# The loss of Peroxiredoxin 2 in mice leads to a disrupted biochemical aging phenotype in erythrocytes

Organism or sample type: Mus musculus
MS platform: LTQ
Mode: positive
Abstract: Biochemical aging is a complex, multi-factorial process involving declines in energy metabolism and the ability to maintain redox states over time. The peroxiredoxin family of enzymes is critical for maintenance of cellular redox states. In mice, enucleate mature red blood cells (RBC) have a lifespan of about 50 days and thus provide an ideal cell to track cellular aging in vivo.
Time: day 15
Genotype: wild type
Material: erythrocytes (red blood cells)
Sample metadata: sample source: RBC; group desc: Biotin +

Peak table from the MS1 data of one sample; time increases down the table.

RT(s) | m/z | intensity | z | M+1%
305 | 287.1 | 4.7e4 | - | -
305 | 294.3 | 4.0e4 | - | -
305 | 219.2 | 2.8e4 | - | -
305 | 533.4 | 2.1e4 | - | -
305 | 826.9 | 2.1e4 | - | -
305 | 494.3 | 1.4e4 | - | -
305 | 730.6 | 1.4e4 | - | -
305 | 705.4 | 1.3e4 | - | -
305 | 738.0 | 3.2e4 | 1 | 49
305 | 261.2 | 2.6e4 | - | -
305 | 502.3 | 2.5e4 | - | -
305 | 695.6 | 2.3e4 | - | -
305 | 708.4 | 2.1e4 | - | -
305 | 828.0 | 2.1e4 | - | -
305 | 680.2 | 1.9e4 | - | -
305 | 501.0 | 1.7e4 | 1 | 47
305 | 491.3 | 1.6e4 | - | -
305 | 756.6 | 1.5e4 | - | -
305 | 710.6 | 1.2e4 | - | -
305 | 550.4 | 1.2e4 | - | -
306 | 415.2 | 9.1e4 | - | -
306 | 830.7 | 6.9e4 | 1 | 51
306 | 460.2 | 6.5e4 | 1 | 42
306 | 855.7 | 4.3e4 | - | -
306 | 528.2 | 4.1e4 | - | -
306 | 563.5 | 3.8e4 | - | -
306 | 558.3 | 3.4e4 | - | -
306 | 586.2 | 3.3e4 | - | -
306 | 517.1 | 3.3e4 | 1 | 37
306 | 823.6 | 2.2e4 | - | -
306 | 904.1 | 2.0e4 | - | -
306 | 544.1 | 1.9e4 | - | -
306 | 516.0 | 1.8e4 | - | -
306 | 702.1 | 1.7e4 | - | -
306 | 488.1 | 1.5e4 | - | -
306 | 744.6 | 1.4e4 | - | -
306 | 726.6 | 1.1e4 | - | -
306 | 125.2 | 1.0e4 | - | -
306 | 453.3 | 7.0e4 | - | -
306 | 854.1 | 6.1e4 | - | -
306 | 477.5 | 3.6e4 | - | -
306 | 825.0 | 3.0e4 | - | -
306 | 778.6 | 2.4e4 | - | -
306 | 534.4 | 2.1e4 | - | -
306 | 522.3 | 1.5e4 | - | -
306 | 545.0 | 1.5e4 | - | -
306 | 840.7 | 1.2e4 | - | -
306 | 493.2 | 1.1e4 | - | -
306 | 814.1 | 4.3e4 | - | -
306 | 331.1 | 3.7e4 | - | -
306 | 323.4 | 3.6e4 | - | -
306 | 815.7 | 2.5e4 | - | -
306 | 575.4 | 2.4e4 | - | -
306 | 282.2 | 2.1e4 | - | -
306 | 570.5 | 1.9e4 | - | -
306 | 741.5 | 1.7e4 | - | -
307 | 422.3 | 9.0e4 | - | -
307 | 423.3 | 7.7e4 | - | -
307 | 330.1 | 7.3e4 | - | -
307 | 798.8 | 3.9e4 | 1 | 58
307 | 310.2 | 3.8e4 | - | -
307 | 450.3 | 3.5e4 | - | -
307 | 335.3 | 2.6e4 | - | -
307 | 763.6 | 2.0e4 | - | -
307 | 734.4 | 1.8e4 | - | -
307 | 651.7 | 1.6e4 | - | -
307 | 531.4 | 1.4e4 | - | -
307 | 590.0 | 1.2e4 | - | -
307 | 399.2 | 8.5e4 | - | -
307 | 421.2 | 7.8e4 | - | -
307 | 458.2 | 4.7e4 | - | -
307 | 309.3 | 3.2e4 | - | -
307 | 704.2 | 2.5e4 | - | -
307 | 405.4 | 2.3e4 | - | -
307 | 517.4 | 1.8e4 | - | -
307 | 148.2 | 1.7e4 | - | -
307 | 650.4 | 1.6e4 | - | -
307 | 768.6 | 1.4e4 | - | -
307 | 467.1 | 1.2e4 | - | -
308 | 358.4 | 8.1e4 | - | -
308 | 829.7 | 4.5e4 | - | -
308 | 312.3 | 4.1e4 | - | -
308 | 658.2 | 3.2e4 | 1 | 66
308 | 334.1 | 3.1e4 | - | -
308 | 371.3 | 2.8e4 | - | -
308 | 551.1 | 2.0e4 | - | -
308 | 592.5 | 1.7e4 | - | -
308 | 520.3 | 1.4e4 | - | -
308 | 772.3 | 1.1e4 | - | -
308 | 165.0 | 8.2e4 | - | -
308 | 435.9 | 5.8e4 | - | -
308 | 663.4 | 5.8e4 | - | -
308 | 273.2 | 5.4e4 | - | -
308 | 858.9 | 5.1e4 | 1 | 60
308 | 337.2 | 4.9e4 | - | -
308 | 414.3 | 4.8e4 | - | -
308 | 449.4 | 4.0e4 | - | -
308 | 304.2 | 3.9e4 | - | -
308 | 298.3 | 3.2e4 | - | -
308 | 619.4 | 3.1e4 | - | -
308 | 505.3 | 3.1e4 | - | -
308 | 332.1 | 2.7e4 | - | -
308 | 783.6 | 2.7e4 | - | -
308 | 638.0 | 2.1e4 | - | -
308 | 491.5 | 1.8e4 | - | -
308 | 671.5 | 1.8e4 | - | -
308 | 690.2 | 1.7e4 | - | -
308 | 495.0 | 1.6e4 | - | -
308 | 839.3 | 1.2e4 | - | -
308 | 306.1 | 9.0e4 | - | -
308 | 661.2 | 7.4e4 | 1 | 53
308 | 505.6 | 7.2e4 | 1 | 31
308 | 680.6 | 4.8e4 | 1 | 63
308 | 303.3 | 4.8e4 | - | -
308 | 660.3 | 4.8e4 | - | -
308 | 748.5 | 4.8e4 | - | -
308 | 776.6 | 4.4e4 | - | -
308 | 257.2 | 4.4e4 | - | -
308 | 307.1 | 4.1e4 | - | -
308 | 311.2 | 4.1e4 | - | -
308 | 305.2 | 3.7e4 | - | -
308 | 276.2 | 3.6e4 | - | -
308 | 684.0 | 3.4e4 | - | -
308 | 657.2 | 3.3e4 | - | -
308 | 645.4 | 2.9e4 | 1 | 50
308 | 308.3 | 2.4e4 | - | -
308 | 707.5 | 2.4e4 | - | -
308 | 378.2 | 2.4e4 | - | -
308 | 554.4 | 2.4e4 | - | -
308 | 654.7 | 2.4e4 | - | -
308 | 760.6 | 2.4e4 | - | -
308 | 808.8 | 2.4e4 | - | -
308 | 457.2 | 2.2e4 | - | -
308 | 456.2 | 2.2e4 | - | -
308 | 523.3 | 1.9e4 | - | -
308 | 752.1 | 1.8e4 | - | -
308 | 742.5 | 1.6e4 | - | -
308 | 641.0 | 1.5e4 | - | -
308 | 578.6 | 1.5e4 | - | -
308 | 757.2 | 1.4e4 | - | -
309 | 454.0 | 8.7e4 | - | -
309 | 367.4 | 8.2e4 | - | -
309 | 834.6 | 7.2e4 | 1 | 79
309 | 826.4 | 5.2e4 | 1 | 80
309 | 388.4 | 5.1e4 | - | -
309 | 750.3 | 4.4e4 | - | -
309 | 258.1 | 4.3e4 | - | -
309 | 221.2 | 4.2e4 | - | -
309 | 405.0 | 3.8e4 | - | -
309 | 824.3 | 3.0e4 | - | -
309 | 459.3 | 2.9e4 | - | -
309 | 526.3 | 2.4e4 | - | -
309 | 614.4 | 2.3e4 | - | -
309 | 481.2 | 2.2e4 | - | -
309 | 729.4 | 2.0e4 | - | -
309 | 740.2 | 1.9e4 | - | -
309 | 698.7 | 1.6e4 | - | -
309 | 843.0 | 1.5e4 | - | -
309 | 549.5 | 1.4e4 | - | -
309 | 516.4 | 1.1e4 | - | -
309 | 364.1 | 8.6e4 | - | -
309 | 477.9 | 8.5e4 | - | -
309 | 695.3 | 6.2e4 | - | -
309 | 434.6 | 5.7e4 | - | -
309 | 328.1 | 5.6e4 | - | -
309 | 409.4 | 5.3e4 | - | -
309 | 718.4 | 4.5e4 | - | -
309 | 464.3 | 4.5e4 | 1 | 43
309 | 365.2 | 4.5e4 | - | -
309 | 672.9 | 2.7e4 | - | -
309 | 807.6 | 2.5e4 | - | -
309 | 815.3 | 1.9e4 | - | -
309 | 452.4 | 1.7e4 | - | -
309 | 838.4 | 1.5e4 | - | -
309 | 572.3 | 1.4e4 | - | -
310 | 676.8 | 9.0e4 | 1 | 50
310 | 292.1 | 8.9e4 | - | -
310 | 785.4 | 7.9e4 | 1 | 67
310 | 319.4 | 7.7e4 | - | -
310 | 784.4 | 7.6e4 | - | -
310 | 536.5 | 6.8e4 | - | -
310 | 243.2 | 6.6e4 | - | -
310 | 320.2 | 6.3e4 | - | -
310 | 695.9 | 5.6e4 | - | -
310 | 793.7 | 5.5e4 | - | -
310 | 289.1 | 5.2e4 | - | -
310 | 259.2 | 4.7e4 | - | -
310 | 668.7 | 3.6e4 | - | -
310 | 486.2 | 3.4e4 | - | -
310 | 504.4 | 3.4e4 | - | -
310 | 404.2 | 3.3e4 | - | -
310 | 275.3 | 3.3e4 | - | -
310 | 780.5 | 2.6e4 | - | -
310 | 616.3 | 2.5e4 | - | -
310 | 466.3 | 2.0e4 | - | -
310 | 633.3 | 1.8e4 | - | -
310 | 818.7 | 1.5e4 | - | -
310 | 534.6 | 1.5e4 | - | -
310 | 530.3 | 1.5e4 | - | -
310 | 160.1 | 1.5e4 | - | -
310 | 468.4 | 8.2e4 | - | -
310 | 754.4 | 8.0e4 | - | -
310 | 479.0 | 7.9e4 | - | -
310 | 272.2 | 4.1e4 | - | -
310 | 381.2 | 3.2e4 | - | -
310 | 318.2 | 3.0e4 | - | -
310 | 844.6 | 2.3e4 | - | -
310 | 617.6 | 2.3e4 | - | -
310 | 766.6 | 2.3e4 | - | -
310 | 816.5 | 2.0e4 | - | -
310 | 521.3 | 1.8e4 | - | -
310 | 553.3 | 1.6e4 | - | -
310 | 880.5 | 1.6e4 | - | -
310 | 105.0 | 1.2e4 | - | -
310 | 398.3 | 6.1e4 | - | -
310 | 350.3 | 5.3e4 | - | -
310 | 700.3 | 4.4e4 | - | -
310 | 317.2 | 4.0e4 | - | -
310 | 621.5 | 3.8e4 | - | -
310 | 637.6 | 2.6e4 | - | -
310 | 451.3 | 1.6e4 | - | -
311 | 477.4 | 6.4e4 | - | -
311 | 351.4 | 3.6e4 | - | -
311 | 677.4 | 3.5e4 | - | -
311 | 379.5 | 2.8e4 | - | -
311 | 472.3 | 6.3e4 | - | -
311 | 903.6 | 2.5e4 | - | -
311 | 919.5 | 1.3e4 | - | -
311 | 464.1 | 6.7e4 | - | -
311 | 335.3 | 5.5e4 | - | -
311 | 800.3 | 5.2e4 | 1 | 55
311 | 404.5 | 1.9e4 | - | -
311 | 631.2 | 1.4e4 | - | -
311 | 901.7 | 1.3e4 | - | -
312 | 463.5 | 5.5e4 | - | -
312 | 465.9 | 5.5e4 | - | -
312 | 374.3 | 4.8e4 | - | -
312 | 724.5 | 4.4e4 | - | -
312 | 467.3 | 3.6e4 | - | -
312 | 685.9 | 3.2e4 | - | -
312 | 797.5 | 3.2e4 | - | -
312 | 774.7 | 3.1e4 | - | -
312 | 605.5 | 3.0e4 | - | -
312 | 678.6 | 2.8e4 | - | -
312 | 574.0 | 2.6e4 | - | -
312 | 577.8 | 2.5e4 | - | -
312 | 710.7 | 2.4e4 | - | -
312 | 563.3 | 2.2e4 | - | -
312 | 250.3 | 2.1e4 | - | -
312 | 630.2 | 2.0e4 | - | -
312 | 493.5 | 1.9e4 | - | -
312 | 588.2 | 1.4e4 | - | -
312 | 768.5 | 9.1e4 | - | -
312 | 245.3 | 8.8e4 | - | -
312 | 489.3 | 8.2e4 | - | -
312 | 667.4 | 7.8e4 | - | -
312 | 836.0 | 7.6e4 | - | -
312 | 769.6 | 7.6e4 | - | -
312 | 456.1 | 7.2e4 | - | -
312 | 684.0 | 6.9e4 | - | -
312 | 756.3 | 6.4e4 | - | -
312 | 217.2 | 6.3e4 | - | -
312 | 719.2 | 5.9e4 | - | -
312 | 790.0 | 5.8e4 | - | -
312 | 738.5 | 5.6e4 | - | -
312 | 838.6 | 5.4e4 | 1 | 64
312 | 458.1 | 5.3e4 | - | -
312 | 809.3 | 5.3e4 | - | -
312 | 716.8 | 5.3e4 | - | -
312 | 460.3 | 5.3e4 | - | -
312 | 717.8 | 5.2e4 | - | -
312 | 859.8 | 5.0e4 | - | -
312 | 664.3 | 4.4e4 | - | -
312 | 822.3 | 4.2e4 | - | -
312 | 804.2 | 4.2e4 | - | -
312 | 730.8 | 3.4e4 | - | -
312 | 663.3 | 3.3e4 | - | -
312 | 755.5 | 3.3e4 | - | -
312 | 721.6 | 3.2e4 | - | -
312 | 675.6 | 3.1e4 | - | -
312 | 709.4 | 3.1e4 | - | -
312 | 904.4 | 3.0e4 | - | -
312 | 852.5 | 3.0e4 | 1 | 26
312 | 254.2 | 2.8e4 | - | -
312 | 656.3 | 2.7e4 | - | -
312 | 486.3 | 2.4e4 | - | -
312 | 462.8 | 2.2e4 | - | -
312 | 657.4 | 2.1e4 | - | -
312 | 659.3 | 2.1e4 | - | -
312 | 562.3 | 1.9e4 | - | -
312 | 545.4 | 1.6e4 | - | -
312 | 862.4 | 1.5e4 | - | -
313 | 195.2 | 5.5e4 | - | -
313 | 319.5 | 4.6e4 | - | -
313 | 393.4 | 4.0e4 | - | -
313 | 489.5 | 3.1e4 | - | -
313 | 743.3 | 3.1e4 | - | -
313 | 405.3 | 3.0e4 | - | -
313 | 237.3 | 2.8e4 | - | -
313 | 799.5 | 2.6e4 | - | -
313 | 143.1 | 2.5e4 | - | -
313 | 145.2 | 1.6e4 | - | -
313 | 320.3 | 7.6e4 | - | -
313 | 235.2 | 5.7e4 | - | -
313 | 281.2 | 5.3e4 | - | -
313 | 772.6 | 3.4e4 | - | -
313 | 188.1 | 3.1e4 | - | -
313 | 529.4 | 1.9e4 | - | -
313 | 478.4 | 1.8e4 | - | -
313 | 603.5 | 2.7e4 | - | -
313 | 226.2 | 2.5e4 | - | -
313 | 465.0 | 2.1e4 | - | -
313 | 509.1 | 1.9e4 | - | -
313 | 534.4 | 1.7e4 | - | -
314 | 792.3 | 6.6e4 | - | -
314 | 283.2 | 5.2e4 | - | -
314 | 129.2 | 5.0e4 | - | -
314 | 249.3 | 4.4e4 | - | -
314 | 601.4 | 2.8e4 | - | -
314 | 214.2 | 2.0e4 | - | -
314 | 531.4 | 1.6e4 | - | -
314 | 722.6 | 1.4e4 | - | -
314 | 291.3 | 8.7e4 | - | -
314 | 363.2 | 7.3e4 | - | -
314 | 408.5 | 4.8e4 | - | -
314 | 546.2 | 4.6e4 | - | -
314 | 766.3 | 3.2e4 | 1 | 75
314 | 163.2 | 2.9e4 | - | -
314 | 690.3 | 2.8e4 | - | -
314 | 711.1 | 2.2e4 | - | -
314 | 519.4 | 2.1e4 | - | -
314 | 176.2 | 2.1e4 | - | -
314 | 512.1 | 2.0e4 | - | -
314 | 727.7 | 2.0e4 | - | -
314 | 618.6 | 1.4e4 | - | -
315 | 366.3 | 8.0e4 | - | -
315 | 265.2 | 5.8e4 | - | -
315 | 859.2 | 4.7e4 | - | -
315 | 241.2 | 3.8e4 | - | -
315 | 172.3 | 3.8e4 | - | -
315 | 242.4 | 3.7e4 | - | -
315 | 211.2 | 3.5e4 | - | -
315 | 263.3 | 3.5e4 | - | -
315 | 566.1 | 2.7e4 | - | -
315 | 777.6 | 2.3e4 | - | -
315 | 639.6 | 1.7e4 | - | -
315 | 347.5 | 1.7e4 | - | -
315 | 681.5 | 1.2e4 | - | -
315 | 365.2 | 9.1e4 | - | -
315 | 213.2 | 4.6e4 | - | -
315 | 796.6 | 3.8e4 | - | -
315 | 388.3 | 3.8e4 | - | -
315 | 412.5 | 3.5e4 | - | -
315 | 590.2 | 3.0e4 | - | -
315 | 334.2 | 3.0e4 | - | -
315 | 556.4 | 2.3e4 | - | -
315 | 504.5 | 2.1e4 | - | -
315 | 843.3 | 2.0e4 | - | -
315 | 219.2 | 1.8e4 | - | -
315 | 875.9 | 1.6e4 | - | -
315 | 115.1 | 1.2e4 | - | -
315 | 905.9 | 1.0e4 | - | -
315 | 839.1 | 4.7e4 | - | -
315 | 206.2 | 4.6e4 | - | -
315 | 310.2 | 4.1e4 | - | -
315 | 212.2 | 2.8e4 | - | -
315 | 647.6 | 2.5e4 | - | -
315 | 691.7 | 2.5e4 | - | -
315 | 595.3 | 2.1e4 | - | -
315 | 139.1 | 1.6e4 | - | -
316 | 674.4 | 6.8e4 | - | -
316 | 369.3 | 5.3e4 | - | -
316 | 819.6 | 2.5e4 | - | -
316 | 656.6 | 2.5e4 | - | -
316 | 170.2 | 1.9e4 | - | -
316 | 518.7 | 1.8e4 | - | -
316 | 162.1 | 1.5e4 | - | -
316 | 201.0 | 6.9e4 | - | -
316 | 286.1 | 6.5e4 | - | -
316 | 438.5 | 6.5e4 | - | -
316 | 255.2 | 5.4e4 | - | -
316 | 471.3 | 1.4e4 | - | -
317 | 314.1 | 8.8e4 | - | -
317 | 867.0 | 8.0e4 | 1 | 58
317 | 751.6 | 6.3e4 | - | -
317 | 788.4 | 6.1e4 | 1 | 56
317 | 646.7 | 5.7e4 | - | -
317 | 723.3 | 4.9e4 | 1 | 68
317 | 437.6 | 4.8e4 | - | -
317 | 267.3 | 4.2e4 | - | -
317 | 762.2 | 3.4e4 | - | -
317 | 831.3 | 2.6e4 | - | -
317 | 179.2 | 2.6e4 | - | -
317 | 254.4 | 2.5e4 | - | -
317 | 755.2 | 2.4e4 | - | -
317 | 517.4 | 2.0e4 | - | -
317 | 226.5 | 1.9e4 | - | -
317 | 704.4 | 1.9e4 | - | -
317 | 842.1 | 1.9e4 | - | -
317 | 583.1 | 1.7e4 | - | -
